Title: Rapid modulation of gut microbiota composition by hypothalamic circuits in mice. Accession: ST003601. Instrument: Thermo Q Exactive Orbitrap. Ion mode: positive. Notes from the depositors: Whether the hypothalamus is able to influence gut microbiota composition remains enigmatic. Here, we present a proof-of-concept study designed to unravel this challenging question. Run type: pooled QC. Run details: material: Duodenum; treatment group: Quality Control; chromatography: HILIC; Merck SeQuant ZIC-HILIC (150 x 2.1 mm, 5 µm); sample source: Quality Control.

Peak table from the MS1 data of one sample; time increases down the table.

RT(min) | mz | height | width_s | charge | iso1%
28.68 | 170.1175 | 3.0e4 | 48 | - | -
28.68 | 164.1069 | 2.9e4 | 77 | - | -
28.68 | 194.0923 | 2.9e4 | 29 | - | -
28.68 | 189.1022 | 2.8e4 | 42 | - | -
28.68 | 124.0392 | 2.7e4 | 138 | - | -
28.68 | 132.1070 | 2.3e4 | 19 | - | -
28.68 | 224.1391 | 2.3e4 | 109 | - | -
28.68 | 174.1125 | 2.2e4 | 35 | - | -
28.68 | 183.0765 | 2.2e4 | 64 | - | -
28.68 | 150.0914 | 2.1e4 | 16 | - | -
28.68 | 165.1122 | 2.0e4 | 42 | - | -
28.73 | 62.0603 | 3.3e5 | 19 | - | -
28.73 | 114.0630 | 7.5e4 | 26 | - | -
28.73 | 210.1237 | 4.0e4 | 87 | - | -
28.79 | 60.0447 | 8.0e5 | 29 | - | -
28.79 | 74.0965 | 7.9e5 | 35 | - | -
28.79 | 81.0426 | 1.3e5 | 80 | - | -
28.79 | 369.3512 | 7.5e4 | 77 | - | -
28.79 | 227.9563 | 6.1e4 | 115 | - | -
28.79 | 280.2631 | 4.5e4 | 115 | - | -
28.79 | 169.1334 | 3.3e4 | 243 | - | -
28.79 | 337.2731 | 2.8e4 | 51 | - | -
28.79 | 79.0303 | 2.6e4 | 58 | - | -
28.79 | 292.2266 | 2.2e4 | 48 | - | -
28.79 | 173.0747 | 2.1e4 | 35 | - | -
28.84 | 95.0572 | 6.0e4 | 272 | - | -
28.84 | 355.2835 | 4.7e4 | 67 | - | -
28.84 | 154.0611 | 4.1e4 | 119 | - | -
28.84 | 202.1801 | 2.9e4 | 13 | - | -
28.84 | 180.1131 | 2.6e4 | 22 | - | -
28.84 | 188.1279 | 2.5e4 | 32 | - | -
28.84 | 350.3047 | 2.5e4 | 32 | - | -
28.84 | 182.1386 | 2.5e4 | 38 | - | -
28.89 | 159.1127 | 2.5e4 | 106 | - | -
28.95 | 83.0808 | 3.6e5 | 35 | - | -
28.95 | 83.0416 | 1.8e5 | 19 | - | -
28.95 | 392.3152 | 3.2e4 | 215 | - | -
28.95 | 156.1019 | 2.5e4 | 163 | - | -
29.00 | 102.0913 | 1.2e6 | 99 | 1 | 7
29.00 | 84.0574 | 1.0e6 | 112 | 1 | 5
29.00 | 101.0709 | 1.0e5 | 102 | - | -
29.00 | 82.0527 | 9.7e4 | 109 | - | -
29.00 | 503.5010 | 4.8e4 | 106 | - | -
29.00 | 181.0971 | 4.1e4 | 106 | - | -
29.00 | 187.0865 | 3.8e4 | 77 | - | -
29.00 | 195.1129 | 3.5e4 | 119 | - | -
29.00 | 114.0342 | 2.9e4 | 90 | - | -
29.00 | 211.1440 | 2.7e4 | 58 | - | -
29.00 | 434.3266 | 2.4e4 | 13 | - | -
29.00 | 227.1752 | 2.3e4 | 32 | - | -
29.00 | 60.0455 | 2.3e4 | 38 | - | -
29.00 | 758.5671 | 2.1e4 | 42 | - | -
29.05 | 83.0399 | 3.9e5 | 16 | - | -
29.05 | 388.3049 | 2.9e4 | 90 | - | -
29.11 | 83.0670 | 8.7e4 | 67 | - | -
29.11 | 221.0255 | 2.8e4 | 144 | - | -
29.11 | 133.0760 | 2.0e4 | 32 | - | -
29.16 | 83.0630 | 7.3e5 | 42 | - | -
29.16 | 83.0810 | 3.2e5 | 29 | 1 | 9
29.16 | 83.0402 | 3.1e5 | 13 | - | -
29.16 | 284.2944 | 3.0e4 | 58 | - | -
29.16 | 638.5703 | 2.8e4 | 174 | - | -
29.16 | 391.2838 | 2.3e4 | 39 | - | -
29.16 | 92.1102 | 2.3e4 | 26 | - | -
29.16 | 376.2950 | 2.1e4 | 64 | - | -
29.27 | 140.0705 | 3.4e4 | 38 | - | -
29.27 | 82.0652 | 3.1e4 | 80 | - | -
29.27 | 207.1589 | 2.5e4 | 35 | - | -
29.27 | 200.1393 | 2.2e4 | 48 | - | -
29.27 | 138.9952 | 2.0e4 | 29 | - | -
29.32 | 139.1190 | 4.8e5 | 64 | - | -
29.32 | 61.0399 | 4.4e5 | 61 | - | -
29.32 | 130.0499 | 3.7e5 | 109 | - | -
29.32 | 113.0345 | 7.2e4 | 61 | - | -
29.32 | 256.2632 | 5.5e4 | 86 | - | -
29.32 | 167.0563 | 3.4e4 | 109 | - | -
29.32 | 160.0968 | 3.0e4 | 125 | - | -
29.32 | 313.2733 | 2.5e4 | 26 | - | -
29.32 | 172.0968 | 2.3e4 | 29 | - | -
29.32 | 146.0600 | 2.0e4 | 71 | - | -
29.37 | 83.0578 | 8.3e5 | 35 | - | -
29.37 | 60.0447 | 7.4e5 | 51 | 1 | 4
29.37 | 108.0681 | 5.7e5 | 32 | - | -
29.37 | 83.0804 | 3.2e5 | 22 | - | -
29.37 | 81.0422 | 1.2e5 | 13 | - | -
29.37 | 372.2894 | 3.6e4 | 122 | - | -
29.37 | 154.0862 | 3.0e4 | 160 | - | -
29.43 | 137.0457 | 1.1e6 | 90 | - | -
29.43 | 88.0393 | 8.2e5 | 135 | - | -
29.43 | 67.0418 | 3.5e5 | 42 | - | -
29.43 | 114.0621 | 6.5e4 | 68 | - | -
29.43 | 114.0700 | 6.3e4 | 26 | - | -
29.43 | 83.0720 | 5.1e4 | 32 | - | -
29.43 | 331.2833 | 3.1e4 | 51 | - | -
29.43 | 564.3581 | 2.8e4 | 22 | - | -
29.43 | 104.0369 | 2.3e4 | 26 | - | -
29.43 | 283.2821 | 2.3e4 | 48 | - | -
29.43 | 234.0768 | 2.2e4 | 135 | - | -
29.43 | 135.0915 | 2.1e4 | 26 | - | -
29.43 | 214.1185 | 2.1e4 | 55 | - | -
29.48 | 76.0393 | 4.5e5 | 29 | - | -
29.48 | 83.0652 | 1.7e5 | 32 | - | -
29.48 | 196.0967 | 3.0e4 | 90 | - | -
29.48 | 426.3208 | 2.6e4 | 22 | - | -
29.48 | 197.1284 | 2.4e4 | 35 | - | -
29.48 | 441.3397 | 2.1e4 | 38 | - | -
29.53 | 133.0317 | 3.0e4 | 136 | - | -
29.53 | 186.1236 | 2.6e4 | 74 | - | -
29.53 | 186.0872 | 2.4e4 | 61 | - | -
29.59 | 60.0810 | 3.3e5 | 58 | - | -
29.59 | 132.1070 | 2.6e4 | 71 | - | -
29.64 | 108.0681 | 6.0e5 | 22 | - | -
29.64 | 88.0756 | 4.6e5 | 19 | - | -
29.64 | 83.0404 | 3.2e5 | 29 | - | -
29.64 | 221.0255 | 2.3e4 | 74 | - | -
29.69 | 83.0708 | 5.9e4 | 83 | - | -
29.69 | 158.0925 | 2.7e4 | 61 | - | -
29.69 | 210.1124 | 2.3e4 | 65 | - | -
29.69 | 211.1076 | 2.2e4 | 71 | - | -
29.85 | 83.0630 | 5.3e5 | 78 | - | -
29.85 | 96.0637 | 4.6e5 | 32 | - | -
29.85 | 137.0509 | 2.3e4 | 19 | - | -
29.91 | 82.0481 | 7.5e5 | 13 | - | -
29.91 | 162.1124 | 4.9e4 | 90 | - | -
29.91 | 224.1392 | 2.0e4 | 16 | - | -
29.96 | 79.9898 | 4.1e5 | 39 | - | -
30.02 | 105.0423 | 1.1e6 | 19 | - | -
30.02 | 81.0259 | 4.0e4 | 84 | - | -
30.02 | 172.1079 | 2.6e4 | 78 | - | -
30.02 | 121.0589 | 2.0e4 | 36 | - | -
30.07 | 88.0757 | 4.9e5 | 23 | - | -
30.12 | 104.1069 | 7.7e5 | 13 | - | -
30.12 | 74.0965 | 7.2e5 | 26 | - | -
30.12 | 231.1702 | 2.0e4 | 45 | - | -
30.23 | 130.0651 | 2.4e4 | 119 | - | -
30.23 | 154.0608 | 2.4e4 | 19 | - | -
30.23 | 758.5677 | 2.3e4 | 36 | - | -
30.23 | 270.1908 | 2.2e4 | 45 | - | -
30.23 | 183.0916 | 2.0e4 | 32 | - | -
30.34 | 66.0340 | 1.9e5 | 32 | - | -
30.34 | 82.0526 | 8.5e4 | 19 | - | -
30.34 | 114.0706 | 5.4e4 | 16 | - | -
30.34 | 126.0219 | 3.0e4 | 120 | - | -
30.34 | 250.1776 | 2.8e4 | 81 | - | -
30.34 | 327.2011 | 2.7e4 | 149 | - | -
30.34 | 112.8956 | 2.3e4 | 36 | - | -
30.39 | 130.1590 | 7.9e5 | 68 | - | -
30.39 | 74.0964 | 7.8e5 | 26 | - | -
30.39 | 108.0681 | 6.2e5 | 49 | - | -
30.39 | 88.0756 | 5.8e5 | 23 | - | -
30.39 | 76.0393 | 4.7e5 | 65 | - | -
30.39 | 94.0525 | 4.7e5 | 74 | - | -
30.39 | 60.0447 | 3.6e5 | 45 | - | -
30.39 | 60.0810 | 3.4e5 | 65 | - | -
30.39 | 61.0399 | 2.4e5 | 39 | - | -
30.39 | 110.0598 | 4.3e4 | 23 | - | -
30.39 | 140.0705 | 4.0e4 | 62 | - | -
30.39 | 137.0510 | 2.9e4 | 39 | - | -
30.39 | 224.1854 | 2.6e4 | 39 | - | -
30.39 | 212.1391 | 2.6e4 | 91 | - | -
30.39 | 292.2266 | 2.1e4 | 42 | - | -
30.39 | 154.0604 | 2.1e4 | 19 | - | -
30.39 | 149.0742 | 2.0e4 | 49 | - | -
30.39 | 126.1276 | 2.0e4 | 74 | - | -
30.39 | 156.1131 | 2.0e4 | 26 | - | -
30.45 | 123.0552 | 4.2e5 | 55 | - | -
30.45 | 132.0966 | 2.8e4 | 104 | - | -
30.45 | 95.0354 | 2.3e4 | 155 | - | -
30.45 | 384.3467 | 2.1e4 | 107 | - | -
30.45 | 244.1904 | 2.0e4 | 45 | - | -
30.50 | 83.0799 | 8.0e4 | 29 | - | -
30.56 | 82.0526 | 8.2e4 | 23 | - | -
30.56 | 114.0702 | 5.7e4 | 45 | - | -
30.61 | 66.0340 | 1.7e5 | 36 | - | -
30.61 | 83.0813 | 1.3e5 | 26 | - | -
30.61 | 425.2872 | 2.3e4 | 65 | - | -
30.72 | 108.0682 | 5.9e5 | 13 | - | -
30.72 | 79.9898 | 4.0e5 | 19 | - | -
30.72 | 96.0637 | 4.0e5 | 23 | - | -
30.72 | 115.0695 | 3.8e5 | 26 | - | -
30.72 | 182.0092 | 3.0e4 | 100 | - | -
30.72 | 190.1073 | 2.6e4 | 55 | - | -
30.72 | 768.5504 | 2.3e4 | 55 | - | -
30.72 | 214.1184 | 2.3e4 | 16 | - | -
30.72 | 162.0761 | 2.0e4 | 36 | - | -
30.77 | 61.0399 | 2.0e5 | 36 | - | -
30.77 | 83.0411 | 1.0e5 | 32 | - | -
30.77 | 105.1103 | 4.0e4 | 74 | - | -
30.77 | 146.0923 | 2.3e4 | 139 | - | -
30.83 | 354.2789 | 2.4e4 | 42 | - | -
30.93 | 177.1021 | 2.4e4 | 71 | - | -
30.99 | 104.1069 | 8.1e5 | 19 | - | -
30.99 | 114.0618 | 5.7e4 | 19 | - | -
30.99 | 92.0591 | 2.0e4 | 65 | - | -
31.10 | 81.0426 | 1.2e5 | 52 | - | -
31.10 | 110.0599 | 4.3e4 | 42 | - | -
31.10 | 200.1644 | 2.6e4 | 78 | - | -
31.10 | 207.1590 | 2.3e4 | 136 | - | -
31.10 | 195.1128 | 2.0e4 | 74 | - | -
31.10 | 126.1277 | 2.0e4 | 16 | - | -
31.15 | 74.0964 | 7.6e5 | 32 | - | -
31.15 | 82.0481 | 7.6e5 | 42 | - | -
31.15 | 108.0682 | 6.0e5 | 23 | - | -
31.15 | 102.0913 | 5.3e5 | 26 | - | -
31.15 | 84.0574 | 5.3e5 | 139 | - | -
31.15 | 88.0757 | 5.0e5 | 42 | - | -
31.15 | 79.9898 | 4.8e5 | 23 | - | -
31.15 | 96.0637 | 4.3e5 | 32 | - | -
31.15 | 123.0552 | 3.7e5 | 55 | - | -
31.15 | 60.0810 | 3.4e5 | 35 | - | -
31.15 | 98.0600 | 2.9e5 | 139 | - | -
31.15 | 83.0399 | 2.2e5 | 52 | - | -
31.15 | 61.0399 | 2.1e5 | 29 | - | -
31.15 | 108.0574 | 9.8e4 | 13 | - | -
31.15 | 179.0404 | 4.0e4 | 117 | - | -
31.15 | 224.1392 | 2.5e4 | 74 | - | -
31.15 | 112.8956 | 2.2e4 | 68 | - | -
31.20 | 114.0620 | 5.8e4 | 97 | - | -
31.20 | 137.0507 | 3.6e4 | 36 | - | -
31.20 | 103.0502 | 2.4e4 | 55 | - | -
31.26 | 83.0802 | 1.5e5 | 35 | - | -
31.26 | 154.0609 | 3.0e4 | 71 | - | -
31.26 | 196.0968 | 2.3e4 | 78 | - | -
31.26 | 145.1084 | 2.0e4 | 29 | - | -
31.31 | 130.1590 | 9.7e5 | 32 | - | -
31.31 | 82.0481 | 6.9e5 | 13 | - | -
31.31 | 183.9959 | 2.8e4 | 149 | - | -
31.31 | 162.0582 | 2.0e4 | 39 | - | -
31.36 | 123.0995 | 3.2e4 | 23 | - | -
31.42 | 88.0757 | 5.2e5 | 19 | - | -
31.52 | 185.1032 | 2.6e4 | 68 | - | -
31.58 | 130.1590 | 1.0e6 | 13 | - | -
31.58 | 74.0965 | 7.7e5 | 16 | - | -
31.58 | 108.0682 | 6.2e5 | 26 | - | -
31.58 | 102.0913 | 4.7e5 | 32 | - | -
31.58 | 82.0526 | 6.9e4 | 13 | - | -
31.58 | 96.0574 | 6.8e4 | 94 | - | -
31.58 | 90.0943 | 4.0e4 | 19 | - | -
31.58 | 137.0509 | 2.9e4 | 39 | - | -
31.58 | 71.0128 | 2.2e4 | 152 | - | -
31.58 | 123.0916 | 2.1e4 | 49 | - | -
31.63 | 115.0699 | 3.5e5 | 23 | - | -
31.63 | 81.0260 | 3.6e4 | 13 | - | -
31.63 | 118.0905 | 2.3e4 | 74 | - | -
31.63 | 187.0865 | 2.2e4 | 87 | - | -
31.74 | 128.1433 | 2.5e4 | 45 | - | -
31.74 | 283.2821 | 2.2e4 | 52 | - | -
31.80 | 137.0511 | 3.1e4 | 49 | - | -
31.85 | 212.1028 | 2.2e4 | 65 | - | -
31.90 | 82.0527 | 7.4e4 | 39 | - | -
31.96 | 115.0700 | 3.4e5 | 19 | - | -
31.96 | 392.3153 | 2.3e4 | 91 | - | -
31.96 | 282.1004 | 2.1e4 | 45 | - | -
32.12 | 608.3844 | 2.0e4 | 26 | - | -
32.17 | 336.3102 | 2.0e4 | 45 | - | -
32.23 | 74.0965 | 1.1e6 | 71 | - | -
32.23 | 102.0913 | 4.9e5 | 29 | - | -
32.23 | 123.0552 | 4.6e5 | 29 | - | -
32.23 | 96.0637 | 4.3e5 | 49 | - | -
32.23 | 79.9898 | 4.3e5 | 65 | - | -
32.23 | 115.0695 | 4.2e5 | 26 | - | -
32.23 | 98.0600 | 3.1e5 | 16 | - | -
32.23 | 61.0399 | 2.4e5 | 45 | - | -
32.23 | 110.0598 | 4.2e4 | 19 | - | -
32.23 | 238.0989 | 3.1e4 | 42 | - | -
32.23 | 234.0768 | 2.4e4 | 78 | - | -
32.23 | 133.0989 | 2.4e4 | 42 | - | -
32.23 | 244.1903 | 2.1e4 | 23 | - | -
32.23 | 142.1168 | 2.1e4 | 45 | - | -
32.28 | 104.0706 | 6.7e5 | 23 | - | -
32.28 | 114.0623 | 6.1e4 | 87 | - | -
32.28 | 140.0705 | 3.6e4 | 49 | - | -
32.28 | 83.0709 | 3.3e4 | 65 | - | -
32.28 | 168.1131 | 2.3e4 | 16 | - | -
32.28 | 744.5525 | 2.1e4 | 16 | - | -
32.50 | 261.1306 | 2.5e4 | 155 | - | -
32.50 | 109.0760 | 2.2e4 | 107 | - | -
32.55 | 84.0574 | 5.4e5 | 33 | - | -
32.55 | 123.0552 | 4.7e5 | 26 | - | -
32.55 | 82.0526 | 7.3e4 | 23 | - | -
32.55 | 120.0905 | 2.1e4 | 45 | - | -
32.61 | 137.0458 | 1.0e6 | 129 | - | -
32.61 | 139.1190 | 6.3e5 | 146 | - | -
32.61 | 76.0393 | 5.0e5 | 23 | - | -
32.61 | 115.0695 | 4.4e5 | 39 | - | -
32.61 | 61.0399 | 2.7e5 | 26 | - | -
32.61 | 768.5523 | 2.2e4 | 20 | - | -
